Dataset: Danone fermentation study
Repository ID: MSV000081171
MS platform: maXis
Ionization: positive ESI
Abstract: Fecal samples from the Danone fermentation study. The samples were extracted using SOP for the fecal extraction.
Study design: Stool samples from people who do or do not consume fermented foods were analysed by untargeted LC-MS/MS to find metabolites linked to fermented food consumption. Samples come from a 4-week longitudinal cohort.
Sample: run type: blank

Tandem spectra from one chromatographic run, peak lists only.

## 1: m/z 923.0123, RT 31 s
HIGH [over 50%]: 923.014, 789.992
MID [15 to 50%]: 677.978, 565.960
LOW [up to 15%]: 321.930, 247.931, 453.950, 657.970, 790.986, 545.950, 339.945, 236.958, 250.911, 675.981, 433.940, 678.964, 454.942, 451.967, 245.934, 175.989, 320.918, 228.907, 543.958, 234.962, 259.938, 341.933, 268.929

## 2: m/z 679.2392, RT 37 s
HIGH [over 50%]: 365.134, 337.108
MID [15 to 50%]: 366.134
LOW [up to 15%]: 338.107, 517.553, 339.112, 603.525

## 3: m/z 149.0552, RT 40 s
HIGH [over 50%]: 105.034
MID [15 to 50%]: 135.101
LOW [up to 15%]: 120.083

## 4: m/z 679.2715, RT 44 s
HIGH [over 50%]: 365.136
MID [15 to 50%]: 337.106, 366.141
LOW [up to 15%]: 338.111, 365.050, 489.907, 597.037, 408.888, 395.251

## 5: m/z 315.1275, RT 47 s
HIGH [over 50%]: 149.059
LOW [up to 15%]: 150.064, 105.033

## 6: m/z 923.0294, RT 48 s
HIGH [over 50%]: 789.990, 677.972
MID [15 to 50%]: 321.929, 565.963, 247.933, 319.930, 790.992
LOW [up to 15%]: 563.968, 250.912, 229.923, 317.937, 545.951, 657.968, 678.966, 453.943, 245.937, 451.956, 543.963, 433.947, 246.919, 675.977, 183.950, 431.945, 341.935, 454.932, 808.001, 194.955, 233.976, 360.933, 173.991, 265.942, 236.960, 809.003, 238.956, 339.933, 318.933

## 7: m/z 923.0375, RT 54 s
HIGH [over 50%]: 789.994, 677.975
MID [15 to 50%]: 247.933, 565.965, 321.931, 453.949, 678.974, 319.934
LOW [up to 15%]: 543.964, 250.914, 248.915, 245.937, 790.988, 451.953, 655.977, 657.974, 259.929, 808.003, 454.937, 320.916, 433.944, 256.971, 229.919, 563.971, 545.958, 431.945, 185.951, 566.944, 436.940, 342.913, 675.997, 246.918, 471.964, 339.945

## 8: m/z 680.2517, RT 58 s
HIGH [over 50%]: 365.136, 337.102
LOW [up to 15%]: 366.141, 604.896, 511.213

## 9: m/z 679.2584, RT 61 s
HIGH [over 50%]: 365.136, 337.101
MID [15 to 50%]: 366.146
LOW [up to 15%]: 365.004, 339.113, 367.134, 463.423, 365.077, 273.966, 365.047, 373.366

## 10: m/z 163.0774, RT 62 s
HIGH [over 50%]: 163.074
MID [15 to 50%]: 105.033
LOW [up to 15%]: 151.060, 117.055, 140.024

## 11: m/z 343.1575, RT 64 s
HIGH [over 50%]: 163.076
MID [15 to 50%]: 105.032
LOW [up to 15%]: 164.085, 164.173, 77.030, 248.944, 186.870, 317.990

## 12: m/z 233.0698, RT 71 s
HIGH [over 50%]: 215.021, 209.060, 105.032
MID [15 to 50%]: 95.054, 155.977, 197.008, 179.004, 153.043, 210.067, 185.063, 129.068, 174.938

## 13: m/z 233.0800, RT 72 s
HIGH [over 50%]: 233.077
MID [15 to 50%]: 215.022, 209.065, 105.032, 197.012
LOW [up to 15%]: 226.966, 230.074, 208.938, 218.068, 131.047, 209.091, 181.045, 216.912, 216.010, 192.952, 163.074, 165.053, 192.980, 197.988, 141.980, 97.989, 137.064, 116.085, 220.871

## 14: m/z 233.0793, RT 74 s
HIGH [over 50%]: 233.077
MID [15 to 50%]: 179.005
LOW [up to 15%]: 198.016, 206.037, 106.038, 163.072, 209.070, 162.068

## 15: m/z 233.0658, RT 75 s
HIGH [over 50%]: 105.033
MID [15 to 50%]: 215.020, 221.011, 171.069, 210.909, 220.080, 160.987, 187.931, 229.944, 210.961, 144.946, 131.001, 197.007

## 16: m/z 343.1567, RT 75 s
HIGH [over 50%]: 163.075
MID [15 to 50%]: 164.078, 105.035
LOW [up to 15%]: 163.110, 189.009, 164.056, 91.057, 246.908, 319.056, 220.877, 226.947, 231.052, 155.037, 313.178

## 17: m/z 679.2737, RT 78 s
HIGH [over 50%]: 365.137, 337.104
MID [15 to 50%]: 338.110, 366.140
LOW [up to 15%]: 366.111, 337.055

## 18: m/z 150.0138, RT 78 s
HIGH [over 50%]: 105.034
MID [15 to 50%]: 106.035, 122.020
LOW [up to 15%]: 150.014, 117.013, 102.969, 77.038, 89.062, 135.047

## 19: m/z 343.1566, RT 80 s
HIGH [over 50%]: 163.075
MID [15 to 50%]: 105.033, 164.077
LOW [up to 15%]: 96.051, 173.015

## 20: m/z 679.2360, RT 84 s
HIGH [over 50%]: 365.139, 337.105
MID [15 to 50%]: 366.131
LOW [up to 15%]: 338.104, 474.846, 651.295, 364.742, 431.079, 340.916, 444.087, 640.717, 324.942, 321.881, 321.155, 365.422, 363.370, 149.060, 533.299, 451.129, 486.687, 332.899, 365.015, 366.825, 402.829, 534.857, 578.989

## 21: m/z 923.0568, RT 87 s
HIGH [over 50%]: 789.989, 677.974
MID [15 to 50%]: 247.932, 321.929, 565.960, 250.910, 453.949
LOW [up to 15%]: 790.990, 167.941, 675.973, 256.966, 451.956, 319.935, 566.958, 254.974, 678.982, 341.933, 563.966, 230.925, 411.944, 299.930, 655.977, 245.941, 433.942, 185.945, 808.000, 317.934, 246.917, 545.959, 543.974, 212.918, 657.974, 921.317, 342.923, 229.914, 769.975

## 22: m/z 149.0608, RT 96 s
HIGH [over 50%]: 149.060
MID [15 to 50%]: 105.034
LOW [up to 15%]: 132.005, 130.028, 121.064, 131.981, 122.012, 135.107, 140.027

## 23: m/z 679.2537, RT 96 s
HIGH [over 50%]: 365.134, 337.102
MID [15 to 50%]: 366.139
LOW [up to 15%]: 338.106, 434.020, 285.065, 519.093, 560.694, 609.473, 425.448, 343.102, 619.266, 365.063, 420.824, 653.754, 622.744, 413.745, 468.131, 383.940

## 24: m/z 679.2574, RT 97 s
HIGH [over 50%]: 365.136
MID [15 to 50%]: 337.105, 366.137
LOW [up to 15%]: 338.108, 325.779, 359.671, 426.731

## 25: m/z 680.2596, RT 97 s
HIGH [over 50%]: 365.137
MID [15 to 50%]: 337.108, 366.139
LOW [up to 15%]: 230.173, 569.356, 364.061, 650.904, 115.035, 338.103, 367.127, 200.981, 399.070

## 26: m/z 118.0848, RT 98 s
HIGH [over 50%]: 118.087
LOW [up to 15%]: 112.953

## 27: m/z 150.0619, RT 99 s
HIGH [over 50%]: 105.033, 150.064
MID [15 to 50%]: 135.105
LOW [up to 15%]: 128.015, 132.960, 132.001, 77.038, 106.028, 131.924

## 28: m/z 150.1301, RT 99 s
HIGH [over 50%]: 150.128
MID [15 to 50%]: 105.034, 106.035
LOW [up to 15%]: 104.007, 135.102

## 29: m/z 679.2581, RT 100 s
HIGH [over 50%]: 365.137
MID [15 to 50%]: 337.103, 338.107, 366.139
LOW [up to 15%]: 561.929, 424.908, 204.927, 602.073, 569.877, 267.124, 374.354, 437.776, 429.104, 623.470, 518.744, 575.926

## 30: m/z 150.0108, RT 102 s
HIGH [over 50%]: 105.033
MID [15 to 50%]: 132.002, 134.076
LOW [up to 15%]: 135.105, 122.020, 123.973

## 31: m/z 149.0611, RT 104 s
HIGH [over 50%]: 149.060
MID [15 to 50%]: 105.034
LOW [up to 15%]: 122.022, 103.988, 135.108, 120.082, 132.003, 134.034, 131.929, 121.959

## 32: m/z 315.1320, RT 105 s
HIGH [over 50%]: 149.059
LOW [up to 15%]: 150.062, 105.034

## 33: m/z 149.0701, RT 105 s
HIGH [over 50%]: 105.037
MID [15 to 50%]: 135.101, 99.006
LOW [up to 15%]: 89.058, 105.015

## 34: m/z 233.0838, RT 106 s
HIGH [over 50%]: 209.062, 215.021, 105.034, 111.943, 105.017
MID [15 to 50%]: 177.005, 204.018, 131.969, 174.968, 218.068

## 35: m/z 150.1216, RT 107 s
HIGH [over 50%]: 106.033, 105.034, 135.101, 89.066
MID [15 to 50%]: 132.003, 84.960, 105.072, 116.972, 122.022

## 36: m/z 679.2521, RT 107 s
HIGH [over 50%]: 365.138
MID [15 to 50%]: 337.100
LOW [up to 15%]: 366.138, 338.112, 367.137, 266.952

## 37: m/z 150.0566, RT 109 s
HIGH [over 50%]: 105.036, 122.021
MID [15 to 50%]: 146.031, 121.965, 99.002, 135.105, 126.951

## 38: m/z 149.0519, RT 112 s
HIGH [over 50%]: 105.035
LOW [up to 15%]: 135.105, 105.961, 95.050

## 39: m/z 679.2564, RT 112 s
HIGH [over 50%]: 365.134
MID [15 to 50%]: 337.107
LOW [up to 15%]: 366.137, 338.103, 521.107, 367.141, 288.744, 215.022, 318.870, 368.942, 406.848, 274.046, 375.068

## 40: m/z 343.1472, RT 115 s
HIGH [over 50%]: 163.076
MID [15 to 50%]: 105.033
LOW [up to 15%]: 164.080, 332.217, 252.082
